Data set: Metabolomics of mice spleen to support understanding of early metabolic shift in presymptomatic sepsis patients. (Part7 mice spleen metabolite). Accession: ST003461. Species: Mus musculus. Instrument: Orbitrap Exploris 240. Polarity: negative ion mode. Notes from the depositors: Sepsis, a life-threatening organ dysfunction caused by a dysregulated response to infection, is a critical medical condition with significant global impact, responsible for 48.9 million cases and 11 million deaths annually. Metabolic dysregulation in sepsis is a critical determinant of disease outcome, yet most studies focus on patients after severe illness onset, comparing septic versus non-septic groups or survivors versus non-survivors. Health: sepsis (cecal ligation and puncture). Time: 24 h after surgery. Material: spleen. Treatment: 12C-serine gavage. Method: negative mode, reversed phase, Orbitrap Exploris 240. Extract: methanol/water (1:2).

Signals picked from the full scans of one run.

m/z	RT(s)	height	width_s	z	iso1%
499.130	545	3.6e4	3	-	-
495.116	545	2.3e5	5	1	27
459.139	545	2.1e5	4	1	28
482.138	545	1.3e5	5	-	-
550.125	545	7.6e4	3	-	-
593.099	545	7.3e4	3	-	-
510.083	545	6.3e4	3	-	-
476.104	545	5.6e4	3	-	-
434.137	545	5.5e4	3	-	-
490.168	545	5.2e4	4	-	-
508.086	545	4.9e4	3	-	-
383.221	545	4.7e4	3	-	-
463.890	545	4.6e4	28	-	-
480.140	545	4.5e4	5	-	-
390.872	545	4.3e4	43	-	-
505.245	545	4.2e4	4	-	-
463.151	545	4.2e4	3	-	-
305.870	545	3.7e4	9	-	-
508.135	545	3.6e4	3	-	-
417.208	546	5.9e4	5	-	-
455.188	546	5.3e4	10	-	-
155.897	546	5.2e4	116	-	-
136.984	546	5.1e4	55	-	-
178.904	546	4.6e4	4	-	-
384.874	546	4.3e4	12	-	-
541.824	548	3.6e4	30	-	-
443.332	548	9.2e4	3	-	-
206.855	548	4.6e4	22	-	-
256.867	550	4.5e4	58	-	-
187.889	550	4.1e4	6	-	-
507.876	550	4.0e4	20	-	-
754.740	550	5.9e4	35	-	-
224.909	550	4.9e4	41	-	-
131.944	550	4.5e4	39	-	-
416.150	550	4.4e4	7	-	-
489.214	551	1.7e5	3	1	29
506.204	551	1.0e5	5	-	-
557.201	551	8.4e4	4	-	-
237.931	551	5.7e4	66	-	-
212.921	551	5.4e4	28	-	-
406.121	551	5.0e4	7	-	-
635.145	551	4.4e4	3	-	-
219.951	552	8.7e4	4	-	-
567.157	552	6.5e4	3	-	-
556.720	552	4.0e4	26	-	-
398.887	552	3.6e4	37	-	-
219.845	552	5.1e4	52	-	-
172.894	552	4.9e4	83	-	-
544.819	554	4.5e4	36	-	-
263.866	554	4.3e4	24	-	-
793.691	554	3.7e4	20	-	-
402.867	555	5.6e4	60	-	-
271.874	555	4.7e4	24	-	-
309.857	555	4.3e4	33	-	-
191.932	555	4.2e4	20	-	-
147.942	555	3.9e4	35	-	-
421.079	556	2.2e5	4	-	-
434.049	556	7.6e4	3	-	-
431.107	556	6.9e4	4	-	-
470.074	556	6.9e4	4	-	-
423.075	556	5.5e4	3	-	-
564.060	556	5.5e4	3	-	-
436.046	556	5.2e4	3	-	-
171.947	556	5.1e4	141	-	-
500.104	556	4.6e4	5	-	-
452.923	556	4.2e4	75	-	-
302.874	556	3.9e4	23	-	-
482.100	556	3.9e4	3	-	-
325.907	556	3.6e4	41	-	-
709.991	556	1.3e5	4	1	25
373.204	556	1.2e5	3	-	-
480.103	556	1.1e5	4	-	-
418.130	556	1.1e5	4	-	-
520.162	556	9.1e4	5	-	-
219.951	556	9.0e4	7	-	-
510.133	556	8.6e4	5	-	-
402.066	556	8.3e4	3	-	-
699.962	556	8.3e4	3	-	-
476.088	556	5.5e4	3	-	-
447.093	556	4.8e4	3	-	-
396.077	556	4.0e4	3	-	-
701.960	556	3.8e4	3	-	-
397.139	556	3.8e4	3	-	-
490.132	557	4.2e4	4	-	-
461.179	557	4.1e4	3	-	-
669.750	557	4.0e4	15	-	-
619.290	558	3.7e4	3	-	-
250.145	558	9.0e4	3	-	-
371.291	559	6.7e4	3	-	-
486.786	559	5.1e4	131	-	-
178.904	559	3.9e4	9	-	-
744.784	559	3.6e4	7	-	-
480.811	561	3.9e4	34	-	-
133.904	561	3.8e4	15	-	-
209.919	562	3.7e4	4	-	-
219.951	562	9.5e4	12	-	-
147.939	563	3.6e4	45	-	-
188.888	564	3.9e4	20	-	-
89.941	564	4.1e4	7	-	-
529.305	566	2.4e5	4	1	28
223.901	566	1.1e5	20	-	-
361.167	566	8.9e4	3	-	-
260.917	566	5.4e4	206	-	-
102.934	566	8.6e4	29	-	-
378.157	566	7.7e4	3	-	-
216.883	566	6.5e4	131	-	-
482.166	567	1.3e5	11	1	31
461.160	567	1.3e5	5	-	-
492.195	567	1.2e5	11	-	-
494.192	567	4.8e4	12	-	-
231.871	567	4.1e4	107	-	-
149.004	567	4.0e4	11	-	-
393.172	568	2.8e5	7	1	21
539.102	568	9.0e4	7	-	-
410.162	568	8.8e4	7	-	-
675.078	568	6.2e4	6	-	-
471.115	568	9.2e4	8	-	-
607.090	568	8.1e4	5	-	-
502.224	568	5.8e4	10	-	-
505.173	568	5.2e4	9	-	-
624.755	568	4.7e4	13	-	-
529.147	568	3.9e4	6	-	-
321.872	568	3.9e4	9	-	-
756.741	568	3.8e4	32	-	-
288.936	569	3.7e4	22	-	-
266.896	569	3.6e4	71	-	-
573.332	570	2.0e5	4	1	29
251.938	570	3.9e4	18	-	-
233.890	571	4.0e4	3	-	-
201.867	572	4.3e4	23	-	-
617.358	573	1.2e5	4	-	-
474.781	573	4.1e4	53	-	-
673.742	573	4.0e4	17	-	-
191.932	573	3.8e4	4	-	-
529.803	574	2.7e5	4	-	-
219.951	574	1.3e5	12	-	-
209.923	574	8.7e4	13	-	-
175.962	574	6.4e4	12	-	-
132.923	574	4.9e4	55	-	-
176.949	574	4.3e4	49	-	-
285.853	574	3.8e4	40	-	-
527.808	574	3.6e4	7	-	-
778.711	574	3.6e4	13	-	-
666.060	575	6.3e4	7	-	-
661.384	575	6.7e4	3	-	-
146.884	575	3.8e4	37	-	-
119.908	577	2.7e5	91	-	-
223.901	577	1.4e5	14	-	-
511.829	577	6.3e4	30	-	-
86.947	577	4.7e4	8	-	-
165.894	577	4.3e4	16	-	-
223.951	577	4.0e4	23	-	-
259.872	577	4.0e4	16	-	-
793.691	577	3.9e4	15	-	-
142.929	577	3.7e4	4	-	-
705.410	577	4.6e4	4	-	-
189.940	577	3.8e4	18	-	-
673.742	578	4.4e4	7	-	-
468.816	579	4.5e4	6	-	-
624.707	579	4.4e4	66	-	-
414.851	579	3.9e4	8	-	-
294.880	579	4.5e4	52	-	-
342.854	580	4.9e4	127	-	-
289.895	581	4.7e4	58	-	-
102.934	583	8.0e4	19	-	-
622.761	583	6.2e4	25	-	-
507.876	583	3.9e4	39	-	-
598.854	583	4.6e4	49	-	-
576.863	583	4.3e4	46	-	-
261.881	583	3.7e4	22	-	-
219.951	584	8.1e4	6	-	-
489.826	584	4.8e4	216	-	-
305.861	585	4.0e4	58	-	-
669.749	585	3.6e4	18	-	-
114.949	589	3.8e4	31	-	-
344.864	589	3.8e4	15	-	-
263.866	589	4.2e4	42	-	-
398.887	589	4.1e4	10	-	-
102.933	590	8.0e4	7	-	-
464.803	591	3.8e4	22	-	-
199.887	591	4.4e4	61	-	-
223.901	592	1.2e5	18	-	-
747.692	592	6.1e4	106	-	-
274.960	592	3.8e4	12	-	-
209.919	592	3.7e4	5	-	-
278.890	593	4.7e4	162	-	-
346.864	594	4.8e4	97	-	-
557.813	594	3.6e4	11	-	-
102.934	595	8.8e4	5	-	-
507.876	595	4.0e4	36	-	-
173.876	595	4.0e4	37	-	-
308.864	595	3.7e4	11	-	-
165.894	596	4.0e4	9	-	-
748.724	596	3.7e4	10	-	-
462.878	596	9.8e4	57	-	-
257.920	596	4.3e4	96	-	-
744.784	596	3.9e4	9	-	-
166.994	596	3.8e4	21	-	-
325.907	597	3.9e4	5	-	-
147.942	597	3.9e4	20	-	-
